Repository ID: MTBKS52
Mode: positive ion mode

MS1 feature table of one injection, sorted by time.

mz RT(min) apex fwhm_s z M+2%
610.849 0.71 7.1e1 4 - -
498.875 0.71 7.0e1 4 - -
100.030 0.71 6.4e1 4 - -
645.798 0.71 5.9e1 3 - -
869.752 0.71 4.9e1 3 1 102
499.860 0.71 4.8e1 3 - -
558.817 0.71 4.6e1 3 - -
123.046 0.71 4.2e1 4 - -
133.005 0.71 4.1e1 5 - -
587.796 0.71 3.9e1 4 - -
105.009 0.71 3.8e1 5 - -
497.874 0.71 3.8e1 3 - -
297.932 0.71 3.8e1 3 - -
753.804 0.71 3.6e1 4 - -
110.682 0.71 3.3e1 3 - -
130.023 0.71 3.2e1 5 - -
328.882 0.71 2.9e1 4 - -
153.037 0.71 2.8e1 3 - -
149.954 0.71 2.6e1 3 - -
557.821 0.72 7.2e1 3 - -
528.851 0.72 7.2e1 3 - -
674.777 0.72 6.5e1 3 - -
185.958 0.72 3.5e1 3 - -
530.820 0.72 3.0e1 3 - -
536.847 0.72 2.9e1 3 - -
369.849 0.72 2.6e1 4 - -
485.825 0.72 2.5e1 4 - -
113.017 0.72 2.0e1 4 - -
527.850 0.73 7.6e1 3 - -
482.831 0.73 4.5e1 3 - -
483.832 0.73 4.5e1 3 - -
117.952 0.73 4.2e1 3 - -
901.703 0.73 2.8e1 4 - -
712.743 0.73 2.5e1 3 - -
443.854 0.74 5.4e1 4 - -
704.573 0.79 6.9e1 4 - -
120.068 0.85 5.6e1 3 - -
397.840 0.85 4.0e1 2 - -
350.758 0.85 3.4e1 4 - -
118.091 0.87 3.0e1 2 - -
111.047 0.91 2.7e1 2 - -
885.173 0.92 5.7e1 3 - -
1032.207 0.93 7.6e1 3 - -
448.141 0.93 7.3e1 3 - -
1750.384 0.93 7.2e1 2 - -
432.148 0.93 6.6e1 4 - -
112.053 0.93 5.4e1 3 - -
204.085 0.93 4.0e1 5 - -
187.104 0.93 4.0e1 3 - -
381.631 0.94 6.8e1 3 - -
322.071 0.94 6.7e1 3 - -
1048.194 0.94 5.6e1 3 - -
106.054 0.94 3.2e1 6 - -
351.057 0.94 2.3e1 5 - -
805.125 0.95 5.5e1 5 - -
576.066 0.95 5.2e1 4 - -
134.047 0.95 5.0e1 9 - -
354.088 0.95 4.0e1 3 - -
133.062 0.95 3.7e1 5 - -
229.147 0.96 7.5e1 3 - -
265.007 0.96 5.5e1 5 - -
860.039 0.96 4.2e1 3 - -
396.016 0.96 3.8e1 13 - -
837.061 0.96 3.6e1 4 - -
314.069 0.96 2.9e1 4 - -
861.056 0.96 4.1e1 4 - -
499.088 0.97 4.3e1 3 - -
518.969 0.97 4.2e1 7 - -
1202.133 0.98 1.7e1 6 - -
227.011 0.99 6.6e1 3 - -
660.964 0.99 2.4e1 3 - -
157.014 0.99 1.9e1 8 - -
456.961 0.99 1.4e1 4 - -
174.894 1.00 3.3e1 4 - -
318.890 1.00 2.6e1 2 - -
219.020 1.00 2.4e1 5 - -
454.986 1.01 3.7e1 7 - -
175.119 1.01 3.0e1 5 - -
897.000 1.01 2.8e1 5 - -
212.840 1.01 2.6e1 6 - -
554.925 1.01 2.4e1 4 - -
335.050 1.01 1.7e1 3 - -
325.097 1.02 1.3e1 4 - -
489.164 1.03 3.3e1 5 - -
576.053 1.04 2.6e1 4 - -
861.044 1.04 2.0e1 4 - -
489.170 1.05 3.1e1 4 - -
293.057 1.05 2.6e1 4 - -
837.069 1.06 2.6e1 4 - -
141.961 1.07 1.5e1 4 - -
275.986 1.07 4.3e1 5 - -
494.982 1.07 3.4e1 6 - -
105.114 1.07 1.8e1 5 - -
276.110 1.07 1.4e1 4 - -
307.053 1.08 1.7e1 4 - -
265.010 1.09 2.5e1 7 - -
305.122 1.10 1.7e1 6 - -
138.058 1.11 1.8e1 2 - -
242.981 1.12 5.9e1 3 - -
242.984 1.14 3.3e1 5 - -
322.955 1.14 2.7e1 3 - -
205.944 1.14 1.9e1 6 - -
365.084 1.15 6.9e1 4 - -
205.951 1.15 2.2e1 6 - -
367.987 1.15 1.4e1 6 - -
247.038 1.16 4.0e1 6 - -
139.044 1.18 2.6e1 5 - -
325.033 1.19 2.6e1 3 - -
494.979 1.19 2.5e1 5 - -
215.017 1.20 1.8e1 5 - -
348.051 1.20 1.7e1 5 - -
276.107 1.22 6.2e1 6 - -
362.982 1.22 4.4e1 5 - -
147.078 1.22 4.3e1 7 - -
139.004 1.22 3.0e1 5 - -
275.976 1.23 3.3e1 3 - -
113.966 1.23 1.4e1 11 - -
150.065 1.23 2.4e1 3 - -
123.050 1.24 3.2e1 14 1 -
396.023 1.25 3.4e1 8 - -
589.030 1.25 2.7e1 11 - -
397.022 1.28 1.8e1 3 - -
277.099 1.29 6.0e1 4 - -
158.958 1.29 1.5e1 3 - -
275.984 1.29 2.5e1 6 - -
348.061 1.29 1.8e1 4 - -
101.027 1.30 1.8e1 6 - -
543.090 1.31 4.6e1 4 - -
152.060 1.32 5.3e1 3 - -
101.031 1.32 1.8e1 5 - -
136.064 1.33 7.9e1 3 - -
146.093 1.33 7.6e1 2 - -
189.037 1.33 1.9e1 6 - -
307.071 1.33 1.6e1 2 - -
279.010 1.33 1.5e1 4 - -
175.116 1.34 1.6e1 3 - -
544.043 1.34 1.6e1 6 - -
230.982 1.35 3.6e1 6 - -
588.039 1.35 1.7e1 4 - -
128.957 1.35 1.5e1 4 - -
230.989 1.37 3.7e1 5 - -
215.009 1.37 1.7e1 5 - -
407.972 1.39 1.8e1 5 - -
191.018 1.40 2.6e1 4 - -
435.944 1.41 2.5e1 5 - -
151.056 1.41 1.6e1 5 - -
269.963 1.42 3.7e1 4 - -
465.963 1.42 1.5e1 7 - -
104.059 1.43 5.7e1 5 - -
175.023 1.43 4.1e1 13 - -
189.036 1.45 1.7e1 6 - -
308.076 1.45 1.5e1 3 - -
263.951 1.46 2.4e1 5 - -
143.034 1.48 5.5e1 4 - -
365.083 1.48 1.7e1 6 - -
462.956 1.49 7.9e1 4 - -
420.990 1.49 5.1e1 5 - -
141.022 1.50 7.9e1 6 - -
450.956 1.50 7.8e1 4 - -
125.027 1.50 7.8e1 5 - -
143.038 1.50 7.6e1 4 - -
222.056 1.50 6.0e1 5 - -
405.964 1.50 5.6e1 4 - -
247.120 1.50 3.3e1 3 - -
123.010 1.50 3.2e1 4 - -
227.010 1.51 7.6e1 4 - -
147.031 1.51 3.9e1 7 - -
431.920 1.51 2.3e1 4 - -
116.071 1.51 1.4e1 4 - -
230.986 1.52 7.7e1 3 - -
157.013 1.52 7.6e1 4 - -
215.012 1.52 6.6e1 5 - -
189.120 1.52 3.0e1 4 - -
442.943 1.52 2.9e1 4 - -
589.029 1.52 2.9e1 7 - -
335.927 1.52 2.8e1 3 - -
201.954 1.52 2.7e1 6 - -
187.110 1.52 2.6e1 6 - -
140.011 1.52 2.4e1 4 - -
435.958 1.52 2.1e1 5 - -
263.947 1.53 2.3e1 6 - -
188.091 1.55 1.6e1 3 - -
229.147 1.56 6.7e1 6 - -
381.058 1.56 5.3e1 5 - -
158.961 1.56 2.7e1 4 - -
143.034 1.58 1.9e1 11 - -
175.109 1.58 1.6e1 7 - -
346.111 1.59 1.4e1 3 - -
158.966 1.62 2.5e1 3 - -
275.982 1.62 1.9e1 8 - -
228.963 1.63 4.2e1 7 - -
148.059 1.63 2.1e1 5 - -
166.063 1.65 3.4e1 4 - -
104.114 1.65 2.4e1 5 - -
113.971 1.66 2.6e1 8 - -
128.953 1.66 2.5e1 2 - -
127.044 1.67 1.4e1 4 - -
381.066 1.69 3.7e1 4 - -
158.961 1.73 3.6e1 15 - -
141.963 1.76 5.4e1 11 - -
